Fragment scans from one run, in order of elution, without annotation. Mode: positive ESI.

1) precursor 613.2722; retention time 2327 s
m/z:
595.5756, 555.5787, 557.4586, 577.4415, 357.1567, 594.6868, 358.1392, 581.6758, 596.5804, 604.7032, 413.4307, 471.6707, 253.0629, 355.1699
Abundance:
999, 304, 263, 206, 193, 172, 167, 167, 153, 145, 130, 118, 115, 115

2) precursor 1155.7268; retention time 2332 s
m/z:
1109.7136, 714.9430, 682.7594, 1086.8630, 825.4202, 992.8381, 1112.5735, 847.9819, 776.7227, 942.5214, 635.2593, 1070.7148, 837.9441, 677.6066
Abundance:
999, 811, 615, 448, 423, 388, 320, 286, 258, 251, 244, 226, 174, 138

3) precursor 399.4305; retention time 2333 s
m/z:
299.0894, 255.1202, 381.2924, 198.9770, 382.2510, 353.3930, 128.9446, 273.2428, 339.1971, 300.3252, 231.1633, 341.3641
Abundance:
999, 548, 222, 185, 114, 109, 91, 78, 64, 51, 43, 33

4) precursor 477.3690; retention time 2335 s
m/z:
459.5484, 460.4883, 432.4691, 419.3616, 417.3940, 421.3657, 102.1109, 403.3484, 433.5271, 333.3961, 469.2436, 137.0378, 418.2502, 165.1497
Abundance:
999, 567, 188, 175, 172, 107, 102, 96, 77, 74, 74, 74, 73, 73

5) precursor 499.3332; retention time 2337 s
m/z:
443.2708, 499.3333, 387.2081
Abundance:
999, 150, 139

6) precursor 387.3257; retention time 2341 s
m/z:
201.0815, 369.3985, 331.1302, 173.1585, 370.4299, 219.1862, 202.1565, 352.3881, 302.0283
Abundance:
999, 177, 121, 116, 105, 86, 43, 39, 33

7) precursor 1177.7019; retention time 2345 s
m/z:
886.7609, 885.7744, 884.7883, 1159.8997
Abundance:
999, 310, 142, 51

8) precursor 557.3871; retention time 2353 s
m/z:
539.5361, 540.5104, 549.0747, 538.5381, 501.3572, 497.2877, 384.9727, 275.8839, 522.4638, 203.0554, 452.4657, 523.2733, 339.3096, 472.0814
Abundance:
999, 598, 399, 186, 151, 148, 131, 128, 124, 80, 77, 75, 68, 67

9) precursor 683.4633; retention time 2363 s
m/z:
666.2921, 429.2319, 664.9636, 625.6105, 598.2091, 410.4658, 309.1664, 494.4850
Abundance:
999, 201, 111, 87, 44, 40, 31, 30

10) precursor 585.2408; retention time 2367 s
m/z:
568.3901, 567.4861, 211.2077, 340.0075, 525.4439, 576.8577, 419.3210, 524.4958, 497.4168, 299.1840, 566.1263, 454.7895, 475.3758, 495.9636
Abundance:
999, 631, 220, 210, 120, 81, 76, 58, 57, 50, 50, 50, 49, 47

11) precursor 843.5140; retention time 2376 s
m/z:
339.2891, 407.2555, 505.2330, 385.2738, 459.2480, 120.9660, 184.0733, 283.0185, 195.0033, 361.2710, 507.2485, 387.2868, 668.7348, 176.9915
Abundance:
999, 933, 921, 781, 592, 566, 429, 181, 124, 109, 70, 44, 40, 38

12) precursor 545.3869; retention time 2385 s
m/z:
527.5443, 500.5347, 485.4602, 526.7124, 421.4942, 528.4316, 459.7543, 489.3037, 472.5535, 407.4668, 487.3666, 393.3789, 383.2938, 479.2513
Abundance:
999, 301, 270, 265, 154, 134, 134, 119, 96, 90, 89, 82, 80, 79

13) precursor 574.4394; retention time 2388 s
m/z:
339.3996, 313.3372, 556.6445, 311.3539, 461.7451, 265.2582, 487.5341, 489.5142, 557.5505, 419.4592, 314.3137, 513.8970, 515.3538, 530.2537
Abundance:
999, 650, 508, 471, 428, 420, 369, 350, 348, 329, 327, 321, 297, 276

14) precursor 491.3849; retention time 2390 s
m/z:
473.4222, 483.2267, 435.3462, 430.8023, 474.4372, 455.4666, 403.6979, 433.5008, 308.9045, 398.9656, 295.1128, 237.2793, 165.0609, 306.2590
Abundance:
999, 166, 135, 130, 122, 105, 102, 81, 46, 46, 39, 37, 36, 33

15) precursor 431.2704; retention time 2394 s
m/z:
375.2079, 319.1458, 431.2687, 98.9839, 208.9532, 149.0235, 311.2943
Abundance:
999, 147, 121, 120, 49, 44, 40

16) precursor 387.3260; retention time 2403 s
m/z:
201.0845, 243.1736, 369.4115, 173.0291, 217.1727, 219.0518, 202.1400, 326.9322
Abundance:
999, 175, 121, 108, 95, 77, 35, 32

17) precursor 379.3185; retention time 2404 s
m/z:
361.3465, 343.3403, 323.2303, 239.2725, 295.3438, 123.0899, 321.2884, 319.1993, 277.3231, 362.3958, 109.0599, 253.3049, 267.3107, 151.0776
Abundance:
999, 180, 165, 140, 113, 93, 89, 89, 83, 81, 81, 78, 71, 67

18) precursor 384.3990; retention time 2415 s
m/z:
366.2961, 310.3333, 323.3344, 367.3867, 356.4348, 300.2116, 311.3010, 324.2723, 171.1736, 149.0811, 195.2189, 133.0814, 338.3336, 201.2130
Abundance:
999, 728, 699, 419, 229, 196, 195, 151, 122, 112, 111, 97, 96, 93

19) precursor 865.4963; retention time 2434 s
m/z:
509.2335, 463.2397, 847.6195, 806.7043, 510.3276, 527.3691, 780.6612, 541.6016, 464.2820
Abundance:
999, 536, 172, 151, 150, 66, 43, 41, 33

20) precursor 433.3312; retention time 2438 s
m/z:
141.0725, 275.0759, 127.0502, 289.0781, 293.1879, 85.0713, 307.2280, 99.0895, 148.9753, 415.4372, 321.0110, 166.9524, 323.0351, 416.3266
Abundance:
999, 974, 955, 804, 763, 626, 568, 216, 99, 82, 70, 54, 34, 33

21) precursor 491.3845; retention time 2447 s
m/z:
473.5119, 431.5180, 483.2429, 435.5056, 474.5119, 417.4513, 429.6567, 263.2244, 335.2514, 446.4851, 407.6816, 295.2414, 345.1941, 211.1239
Abundance:
999, 247, 235, 135, 103, 84, 79, 77, 65, 49, 45, 44, 44, 43

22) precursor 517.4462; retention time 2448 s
m/z:
405.4065, 363.3977, 502.4916, 445.5086
Abundance:
999, 176, 105, 45

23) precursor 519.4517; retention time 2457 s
m/z:
407.4993, 406.4234, 501.5540, 504.6086, 459.5178, 461.4384, 503.6838, 483.5569
Abundance:
999, 632, 284, 159, 58, 51, 41, 33

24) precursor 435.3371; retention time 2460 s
m/z:
417.4470, 127.1420, 141.1241, 295.2734, 276.1707, 277.2537, 291.2613, 85.1047, 128.1247, 142.1070, 375.2967, 309.3259, 323.0796, 290.3468
Abundance:
999, 501, 440, 403, 358, 328, 323, 319, 244, 240, 225, 225, 184, 175

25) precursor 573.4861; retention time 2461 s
m/z:
555.3794, 313.3053, 556.6191, 515.5504, 513.3019, 467.5032, 537.5478, 489.5459, 510.2487, 283.2800, 503.5398, 485.4514, 311.3168, 514.6141
Abundance:
999, 876, 372, 286, 187, 162, 127, 122, 121, 115, 107, 106, 102, 100

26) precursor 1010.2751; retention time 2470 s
m/z:
636.2581, 654.2280, 340.0317, 993.1050
Abundance:
999, 723, 147, 98

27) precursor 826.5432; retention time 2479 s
m/z:
808.6068, 184.0275, 741.6541, 768.5634, 641.6741, 767.6776, 683.7701, 739.5653, 783.6396, 615.5128, 648.8412, 809.4891, 770.7132, 728.7031
Abundance:
999, 481, 437, 334, 252, 194, 193, 189, 162, 123, 120, 111, 110, 105

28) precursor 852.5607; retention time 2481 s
m/z:
184.0734, 765.4455, 415.8311, 143.8763, 647.5256, 109.0013, 538.4589, 507.2791, 120.0681
Abundance:
999, 129, 49, 47, 43, 43, 42, 42, 40

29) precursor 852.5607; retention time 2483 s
m/z:
286.9482, 834.6934, 765.6315, 767.6392, 667.6032, 793.7308, 184.0198, 835.7820, 764.7316, 348.7498, 766.3882, 597.3687, 255.2875, 681.6450
Abundance:
999, 672, 664, 384, 338, 332, 291, 280, 201, 198, 145, 132, 126, 114

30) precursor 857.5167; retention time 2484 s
m/z:
283.0030, 597.6658, 575.6896, 615.6674, 772.6070
Abundance:
999, 559, 416, 77, 43

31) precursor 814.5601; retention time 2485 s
m/z:
796.6165, 629.5768, 183.9490, 780.6819, 797.5526, 727.6307, 756.6058, 634.5604, 437.3593, 778.7458, 729.6990, 755.7450, 754.6040, 185.0706
Abundance:
999, 807, 432, 340, 162, 143, 112, 97, 79, 74, 71, 62, 50, 47

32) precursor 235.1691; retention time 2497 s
m/z:
118.0225, 217.1421, 179.1376, 193.0641, 175.0591, 109.0683, 141.0479, 189.0735, 131.9352, 123.0148, 191.2254, 176.1844
Abundance:
999, 273, 210, 150, 78, 69, 60, 58, 45, 40, 37, 31

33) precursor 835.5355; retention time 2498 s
m/z:
776.7969, 748.5937, 479.3544, 817.8156, 497.3066, 775.4941, 575.7708, 650.7415, 818.9007, 475.2816, 184.0777, 652.8979, 809.2842, 751.4765
Abundance:
999, 713, 547, 254, 196, 196, 167, 155, 99, 95, 95, 81, 78, 77

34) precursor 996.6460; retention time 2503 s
m/z:
978.9692, 492.6012, 834.6515, 938.7108, 964.7526, 828.7874, 979.7482, 922.9742, 911.5505, 897.7856, 684.3428, 960.9677, 850.3232, 289.0059
Abundance:
999, 610, 420, 350, 293, 293, 285, 266, 216, 203, 196, 171, 163, 152

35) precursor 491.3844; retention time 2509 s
m/z:
473.5629, 446.3121, 474.4860, 483.2742, 329.3712, 359.7072, 417.4512, 433.3060, 389.4044, 165.1575, 456.5233, 463.5607, 449.4081, 455.6706
Abundance:
999, 229, 204, 133, 106, 80, 62, 60, 51, 51, 46, 44, 43, 41

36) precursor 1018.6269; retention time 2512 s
m/z:
856.6991, 857.7073
Abundance:
999, 438

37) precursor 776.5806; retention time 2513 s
m/z:
183.9826, 758.6841, 591.6844, 759.7225, 689.6131
Abundance:
999, 288, 164, 60, 43

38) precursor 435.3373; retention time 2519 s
m/z:
417.4084, 291.1463, 377.4396, 277.1265, 142.0761, 276.1933, 141.1098, 290.1727, 127.1512, 289.1263, 128.0532, 85.0637, 275.1869, 295.2772
Abundance:
999, 831, 735, 640, 616, 596, 580, 493, 492, 418, 402, 353, 320, 227

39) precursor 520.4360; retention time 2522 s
m/z:
503.4379, 502.6772, 460.3876, 462.4586, 475.3245, 463.7918, 515.0203, 458.4915, 512.2540, 149.1732, 377.3438, 433.3686, 501.9033, 334.3635
Abundance:
999, 474, 79, 73, 69, 60, 52, 37, 37, 35, 33, 32, 31, 30

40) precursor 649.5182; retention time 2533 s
m/z:
339.4077, 631.8066, 363.3264, 185.1250, 367.3103, 183.0776, 589.6210, 455.4051, 345.3706, 171.0902, 265.2264, 591.5963, 255.2523, 361.2405
Abundance:
999, 362, 308, 211, 208, 194, 176, 175, 172, 157, 145, 133, 122, 122

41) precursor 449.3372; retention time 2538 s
m/z:
431.4492, 403.2669, 123.0340, 404.2497, 393.3304, 383.4435, 151.1201, 421.4842, 309.2648, 347.3690, 423.4541, 379.4354, 313.3387, 290.2531
Abundance:
999, 92, 77, 73, 70, 67, 55, 53, 45, 44, 43, 40, 39, 35

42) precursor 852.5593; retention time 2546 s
m/z:
286.9831, 765.6981, 834.6387, 184.0212, 818.7866, 570.4174, 793.8472, 794.8535, 836.6065, 792.7662, 835.6808, 824.7853, 584.1903, 822.7387
Abundance:
999, 821, 624, 458, 344, 227, 194, 172, 152, 126, 116, 96, 94, 93

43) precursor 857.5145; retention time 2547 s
m/z:
283.0195, 597.5748, 575.5799, 615.5947, 265.0570
Abundance:
999, 520, 421, 62, 30

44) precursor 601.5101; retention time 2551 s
m/z:
314.2809, 315.3176, 313.3426, 584.5887, 583.5750, 203.1825, 593.0145, 339.1422, 593.6310, 556.7884, 341.1557, 541.4774, 543.3436, 187.1064
Abundance:
999, 640, 580, 241, 168, 79, 70, 64, 61, 60, 54, 51, 48, 47

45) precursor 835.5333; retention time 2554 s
m/z:
776.7909, 748.7090, 650.6964, 575.7160, 817.8696, 479.3462, 184.1383, 747.8245, 553.2483, 805.6996, 777.7271, 763.8334, 827.3683, 497.3341
Abundance:
999, 388, 295, 238, 215, 108, 82, 73, 60, 57, 51, 50, 47, 46

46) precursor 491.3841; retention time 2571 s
m/z:
473.5795, 446.2907, 474.5559, 433.3897, 485.4041, 449.5197, 375.4451, 455.5184, 233.1626, 379.2516, 483.4147, 419.3129, 183.1077, 435.3316
Abundance:
999, 372, 153, 120, 95, 90, 88, 87, 53, 42, 38, 36, 36, 34

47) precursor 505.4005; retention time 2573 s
m/z:
487.4784, 497.0555, 445.5092, 488.4948, 489.4742, 431.3875, 459.6838, 468.8489, 460.7826, 446.3956, 449.2916, 469.7640, 132.0200, 472.0851
Abundance:
999, 279, 174, 172, 93, 76, 72, 67, 64, 52, 50, 50, 49, 48

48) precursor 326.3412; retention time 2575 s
m/z:
250.9212, 309.2358, 308.1812, 284.0269, 266.1495, 267.0224, 285.2121, 281.2334, 228.1794, 174.9506, 234.1223, 207.0677, 109.0928, 290.3268
Abundance:
999, 545, 489, 204, 137, 118, 102, 100, 89, 79, 73, 64, 63, 62

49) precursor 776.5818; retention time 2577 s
m/z:
184.0070, 758.6886, 591.6813, 689.5780, 392.3421, 759.6649
Abundance:
999, 247, 196, 38, 34, 33

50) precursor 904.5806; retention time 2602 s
m/z:
286.9496, 599.6436, 887.7104, 886.4846, 287.9290, 879.7816, 823.0189, 763.1285, 846.6771, 432.1979, 386.7349, 645.4201, 465.3517, 635.7220
Abundance:
999, 851, 531, 367, 270, 261, 244, 187, 187, 150, 128, 127, 123, 107

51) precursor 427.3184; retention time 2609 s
m/z:
427.3196, 111.0439, 101.0595, 217.1227, 409.3467, 129.0544, 139.1111, 264.7257, 370.1580, 165.9514, 185.1173, 226.9057, 356.2379, 245.7684
Abundance:
999, 112, 97, 95, 80, 78, 60, 56, 51, 49, 47, 45, 43, 40

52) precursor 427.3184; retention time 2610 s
m/z:
269.1867, 409.4111, 287.2900, 315.1718, 185.0571, 367.2840, 371.3696, 410.2066, 129.0140, 217.2281, 324.4005, 369.4357, 111.0363, 408.6894
Abundance:
999, 384, 171, 160, 153, 140, 129, 118, 90, 82, 81, 70, 60, 56

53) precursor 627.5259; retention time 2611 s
m/z:
340.3315, 341.3214, 339.3539, 270.2691, 269.2729, 609.6432, 204.2029, 610.4870
Abundance:
999, 695, 473, 60, 45, 43, 41, 33

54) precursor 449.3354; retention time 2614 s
m/z:
309.1792, 431.4897, 308.1772, 141.0941, 290.1781, 329.2573, 142.1454, 291.1745, 84.9961, 307.2082, 430.8786, 391.3606, 389.3499, 432.3015
Abundance:
999, 799, 556, 458, 325, 303, 251, 248, 212, 171, 112, 109, 103, 101

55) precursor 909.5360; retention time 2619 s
m/z:
283.0189, 284.0223, 285.0233, 649.5079, 627.5254, 648.5026, 339.2888, 626.5222, 340.2930, 265.0086
Abundance:
999, 261, 128, 103, 80, 60, 50, 48, 46, 39

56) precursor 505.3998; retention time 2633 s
m/z:
487.6596, 429.4449, 445.4860, 351.7715, 488.6892, 473.6518, 217.2656, 417.4819, 137.1250, 469.7275, 362.4366, 221.2187, 235.2564, 271.3039
Abundance:
999, 210, 134, 114, 111, 107, 91, 85, 84, 66, 47, 45, 44, 41

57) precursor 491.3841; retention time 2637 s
m/z:
473.4480, 446.4362, 474.3443, 431.4005, 433.2771, 389.3503, 403.3013, 463.4042, 455.5224, 483.1065, 445.4122, 263.2111, 269.2272, 239.2018
Abundance:
999, 410, 200, 180, 136, 118, 107, 106, 101, 98, 67, 61, 50, 49

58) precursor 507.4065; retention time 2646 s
m/z:
489.5162, 490.5009, 447.2954, 449.4288, 461.8270, 409.4403, 448.3929, 451.3455, 253.0722, 477.5274, 498.7626, 271.1257, 291.2702, 132.1567
Abundance:
999, 199, 191, 148, 133, 114, 107, 74, 71, 69, 64, 60, 50, 48

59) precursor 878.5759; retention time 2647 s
m/z:
286.9186, 791.6298, 860.7026, 861.6495, 738.1014, 650.2838, 819.5739, 816.2425, 698.5574, 597.3603, 834.5959, 818.5217, 660.3368, 505.5179
Abundance:
999, 572, 309, 238, 141, 132, 125, 111, 111, 110, 110, 108, 105, 103

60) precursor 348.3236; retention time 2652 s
m/z:
331.3197, 330.3304, 332.1028, 340.3448, 303.1836, 274.0902, 304.1647, 109.0697, 248.2557, 288.1833, 305.1167, 123.0734, 113.0784, 306.3782
Abundance:
999, 690, 532, 487, 398, 362, 328, 326, 204, 171, 165, 157, 144, 113

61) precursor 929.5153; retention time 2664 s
m/z:
286.9812, 625.6497, 288.0461, 912.4598, 666.6945, 647.4663, 648.3980, 665.7367
Abundance:
999, 553, 149, 51, 48, 48, 39, 34

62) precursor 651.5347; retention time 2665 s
m/z:
339.4016, 651.5270, 369.3687, 201.1412, 213.1066, 313.3160, 633.5950, 321.2833, 340.4071, 171.0846, 173.1077, 142.9614, 634.6950, 595.5062
Abundance:
999, 985, 852, 427, 397, 318, 304, 299, 290, 289, 266, 252, 247, 237

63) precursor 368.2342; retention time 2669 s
m/z:
353.2671, 312.1773, 340.2793, 311.2449, 354.3553, 256.0655, 350.3781, 255.2256, 351.4162, 313.1658, 326.3224
Abundance:
999, 996, 243, 136, 133, 102, 94, 56, 40, 38, 32

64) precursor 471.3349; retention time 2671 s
m/z:
471.3347, 330.1756, 329.1720, 331.1786, 171.0055, 189.0161
Abundance:
999, 227, 107, 62, 23, 14

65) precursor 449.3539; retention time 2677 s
m/z:
309.2044, 141.0237, 308.1942, 291.1643, 290.1746, 142.0556, 85.0253, 289.2253, 99.1008, 431.4947, 307.2077, 143.0746, 86.1178, 100.0801
Abundance:
999, 975, 799, 770, 743, 719, 439, 289, 274, 255, 216, 193, 170, 164

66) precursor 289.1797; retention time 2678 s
m/z:
106.0540, 271.2461, 257.2190, 231.2089, 227.2770, 247.2045, 229.1316, 254.1925, 88.0105, 232.2261, 272.1703, 124.1575, 107.0258, 248.2674
Abundance:
999, 589, 250, 234, 222, 206, 169, 165, 153, 140, 130, 123, 97, 95

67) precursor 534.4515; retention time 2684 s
m/z:
516.5062, 517.5543, 499.6000, 474.4192, 447.4110, 420.4484, 492.4315, 489.3419, 456.5028, 473.5749, 251.1700, 479.5825, 460.3222, 525.9688
Abundance:
999, 603, 113, 111, 110, 107, 88, 77, 73, 71, 64, 60, 58, 52

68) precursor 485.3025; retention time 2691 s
m/z:
467.4097, 468.4815, 425.2632, 236.9994, 327.2159, 367.1056, 217.1925, 409.4082, 421.9119, 440.8624, 392.9643, 457.5222, 386.2920, 293.3259
Abundance:
999, 397, 269, 124, 87, 82, 73, 71, 71, 71, 59, 57, 57, 56

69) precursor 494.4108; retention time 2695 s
m/z:
439.2028, 181.9616, 458.1352, 336.3691, 469.6656, 245.9157, 327.1738, 231.8113, 254.9181, 429.5287
Abundance:
999, 338, 313, 300, 273, 268, 268, 262, 254, 237

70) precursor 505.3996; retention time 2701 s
m/z:
487.5536, 469.3459, 497.0532, 445.6618, 447.7135, 301.2036, 460.4522, 459.6863, 448.7168, 340.3897, 475.3890, 125.0133, 443.5329, 405.4239
Abundance:
999, 226, 186, 170, 134, 115, 106, 89, 88, 82, 72, 70, 66, 64

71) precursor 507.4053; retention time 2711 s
m/z:
489.5110, 490.5472, 271.0456, 449.3280, 471.7218, 448.4616, 243.0764, 132.1412, 283.2493, 495.5291, 377.4413, 472.5663, 181.1146, 433.4836
Abundance:
999, 233, 113, 107, 98, 95, 88, 73, 61, 52, 49, 48, 42, 42

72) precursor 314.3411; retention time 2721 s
m/z:
296.3004, 297.3512, 240.2644, 258.2753, 271.1625
Abundance:
999, 263, 53, 41, 36

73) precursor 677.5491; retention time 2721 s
m/z:
184.0733, 185.0769, 186.0776
Abundance:
999, 278, 125

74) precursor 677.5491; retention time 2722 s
m/z:
184.0193, 185.0262, 659.6611, 186.0242
Abundance:
999, 346, 137, 135

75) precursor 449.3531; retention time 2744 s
m/z:
290.1828, 291.1484, 141.0628, 142.0793, 289.2599, 85.0514, 309.1861, 99.0393, 308.2243, 143.0477, 86.0484, 431.4034, 100.0600, 288.2432
Abundance:
999, 985, 861, 668, 433, 306, 274, 219, 217, 195, 158, 130, 109, 63

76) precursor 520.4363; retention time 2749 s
m/z:
503.4489, 502.5557, 447.2377, 264.3130, 476.3199, 458.4170, 417.3479, 460.3866, 484.7733, 443.3337, 433.4886, 485.5449, 464.4413, 490.4574
Abundance:
999, 530, 355, 98, 52, 51, 43, 42, 41, 41, 34, 32, 31, 31

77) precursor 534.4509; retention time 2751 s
m/z:
516.5586, 517.5644, 525.6249, 476.5359, 526.4171, 479.3656, 471.4751, 458.3003, 279.2979, 489.5199, 488.6988, 280.2688, 278.3177, 414.3852
Abundance:
999, 414, 190, 139, 115, 109, 106, 79, 61, 60, 58, 50, 49, 49

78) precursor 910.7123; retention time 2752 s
m/z:
650.6590, 283.0243, 628.7135, 651.7646, 649.6388, 826.6659, 284.0449, 442.5078, 629.6904, 823.6085, 893.7955, 285.1351, 892.7446, 852.7468
Abundance:
999, 553, 373, 260, 223, 210, 93, 56, 49, 42, 39, 38, 37, 37

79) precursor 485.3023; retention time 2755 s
m/z:
467.5058, 466.5313, 476.9901, 468.5735, 449.2745, 425.3039, 453.3491, 427.3480, 440.4977, 203.0911, 359.2505, 285.2025, 422.4632, 243.2847
Abundance:
999, 342, 288, 281, 193, 189, 157, 138, 121, 105, 89, 83, 78, 78

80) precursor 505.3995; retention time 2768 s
m/z:
487.5260, 449.4304, 445.3705, 483.3619, 432.4431, 362.3802, 473.7317, 488.3204, 505.3967, 251.7599, 245.0163, 460.4518, 130.1685, 191.0971
Abundance:
999, 331, 323, 317, 314, 293, 265, 253, 245, 190, 178, 154, 146, 136

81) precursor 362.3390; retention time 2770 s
m/z:
345.3249, 344.3772, 327.3222, 302.3023, 305.2892, 271.2985, 200.2115, 229.1821, 320.1878, 81.0363, 288.3140, 346.1320, 173.0927, 202.0001
Abundance:
999, 820, 449, 367, 325, 311, 187, 170, 169, 155, 149, 148, 143, 143

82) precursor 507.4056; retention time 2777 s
m/z:
489.5108, 462.4728, 471.4485, 448.4433, 490.4609, 451.2841, 447.4011, 461.7115, 271.0836, 224.9982, 239.1664, 379.4298, 449.3875, 498.3539
Abundance:
999, 271, 173, 127, 114, 101, 84, 81, 67, 59, 58, 52, 50, 47

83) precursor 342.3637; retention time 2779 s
m/z:
297.3651, 324.3849
Abundance:
999, 867

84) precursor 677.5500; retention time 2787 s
m/z:
184.0733, 185.0768, 186.0775, 124.9997
Abundance:
999, 287, 132, 32

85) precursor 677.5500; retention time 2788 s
m/z:
184.0177, 184.9941, 659.6329, 186.0329, 621.4751
Abundance:
999, 329, 186, 161, 35

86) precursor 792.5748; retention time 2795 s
m/z:
184.0732, 705.4440, 607.5630, 463.2220, 406.6818, 114.9097, 712.7888, 437.2044, 496.4901, 436.0724, 92.1169, 98.0112, 669.8484, 277.7964
Abundance:
999, 384, 104, 82, 52, 49, 49, 48, 47, 47, 45, 45, 45, 44

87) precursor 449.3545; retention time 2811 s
m/z:
291.1495, 290.1408, 141.0306, 142.0525, 289.0869, 85.0571, 309.2213, 431.4907, 99.0378, 308.3169, 143.0977, 100.0376, 148.9606, 307.2462
Abundance:
999, 949, 722, 593, 411, 289, 253, 195, 185, 168, 120, 102, 70, 58

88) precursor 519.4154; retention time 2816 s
m/z:
501.5659, 463.3916, 461.4136, 459.3400, 502.5008, 503.3839, 407.2874, 510.9159, 434.8140, 473.3672, 483.5406, 431.3767, 289.2638, 460.3341
Abundance:
999, 266, 102, 92, 79, 78, 63, 60, 58, 54, 41, 39, 36, 36

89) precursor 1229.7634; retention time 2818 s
m/z:
938.8478, 749.7210, 1211.7256, 723.6565, 953.8939, 866.8896, 789.5649, 1147.9042, 1144.6025, 906.7569, 1169.9746, 793.7260, 903.7157, 1027.1593
Abundance:
999, 146, 140, 109, 92, 90, 76, 70, 69, 59, 56, 48, 39, 39

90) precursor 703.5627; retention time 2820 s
m/z:
184.0034, 184.9995, 685.6406, 186.0006
Abundance:
999, 275, 115, 90

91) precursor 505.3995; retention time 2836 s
m/z:
487.5108, 460.4406, 459.3994, 447.3229, 496.3230, 271.1370, 429.4885, 486.4809, 379.4457, 130.0325, 393.3652, 496.9554, 137.0151, 477.5415
Abundance:
999, 249, 203, 162, 137, 121, 96, 93, 90, 90, 80, 79, 64, 64

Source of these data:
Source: Homo sapiens
Mass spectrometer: LTQ Orbitrap Velos
Study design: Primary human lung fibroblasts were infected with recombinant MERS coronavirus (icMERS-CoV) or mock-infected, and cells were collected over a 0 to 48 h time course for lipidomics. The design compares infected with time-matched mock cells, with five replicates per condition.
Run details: method: lipidomics LC-MS/MS, positive mode, HSS T3, LTQ Orbitrap Velos; time: 48 h; material: primary lung fibroblasts; treatment: mock infection (no virus)
Dataset: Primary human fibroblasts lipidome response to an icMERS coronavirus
